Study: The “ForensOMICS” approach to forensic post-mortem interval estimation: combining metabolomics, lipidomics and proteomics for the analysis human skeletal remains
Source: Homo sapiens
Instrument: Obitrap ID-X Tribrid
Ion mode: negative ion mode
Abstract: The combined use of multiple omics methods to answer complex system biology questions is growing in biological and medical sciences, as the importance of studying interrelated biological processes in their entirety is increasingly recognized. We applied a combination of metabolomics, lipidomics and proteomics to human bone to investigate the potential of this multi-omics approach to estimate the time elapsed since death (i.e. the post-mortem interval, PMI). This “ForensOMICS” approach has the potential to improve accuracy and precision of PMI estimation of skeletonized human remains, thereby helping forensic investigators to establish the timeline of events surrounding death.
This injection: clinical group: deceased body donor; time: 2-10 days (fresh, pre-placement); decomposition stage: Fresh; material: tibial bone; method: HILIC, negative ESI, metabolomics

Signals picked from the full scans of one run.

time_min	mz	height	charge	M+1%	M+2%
0.44	685.339	3.2e4	-	-	-
1.45	625.448	4.8e4	1	45	-
1.45	561.301	4.6e4	1	38	-
1.45	451.308	4.2e4	1	32	-
1.45	583.212	3.3e4	-	-	-
1.46	691.534	1.3e5	1	50	20
1.46	380.270	7.5e4	-	-	-
1.46	730.436	5.3e4	1	61	34
1.46	633.340	5.1e4	1	39	-
1.46	648.368	4.8e4	1	48	-
1.46	377.242	4.6e4	-	-	-
1.46	422.111	3.5e4	-	-	-
1.46	354.029	3.4e4	-	-	-
1.47	511.173	7.5e4	1	45	-
1.47	600.373	4.9e4	1	51	-
1.47	527.287	4.3e4	-	-	-
1.47	763.573	4.1e4	1	57	-
1.47	421.278	4.1e4	1	23	-
1.47	805.620	3.5e4	1	65	-
1.47	377.299	3.4e4	-	-	-
1.47	534.282	3.3e4	-	-	-
1.48	421.297	1.4e5	1	24	-
1.48	379.278	1.4e5	-	-	-
1.48	569.334	7.6e4	1	51	-
1.48	438.287	6.1e4	-	-	-
1.48	397.087	4.2e4	-	-	-
1.48	469.126	4.0e4	-	-	-
1.48	641.373	3.8e4	-	-	-
1.48	377.249	3.6e4	-	-	-
1.48	366.086	3.6e4	-	-	-
1.48	536.197	3.5e4	-	-	-
1.48	375.255	3.2e4	-	-	-
1.51	557.288	5.6e4	-	-	-
1.51	910.486	3.3e4	-	-	-
1.52	370.074	7.9e4	-	-	-
1.52	613.300	3.7e4	-	-	-
1.53	357.078	7.1e4	-	-	-
1.53	357.148	4.7e4	-	-	-
1.53	432.992	4.4e4	-	-	-
1.53	682.339	3.5e4	-	-	-
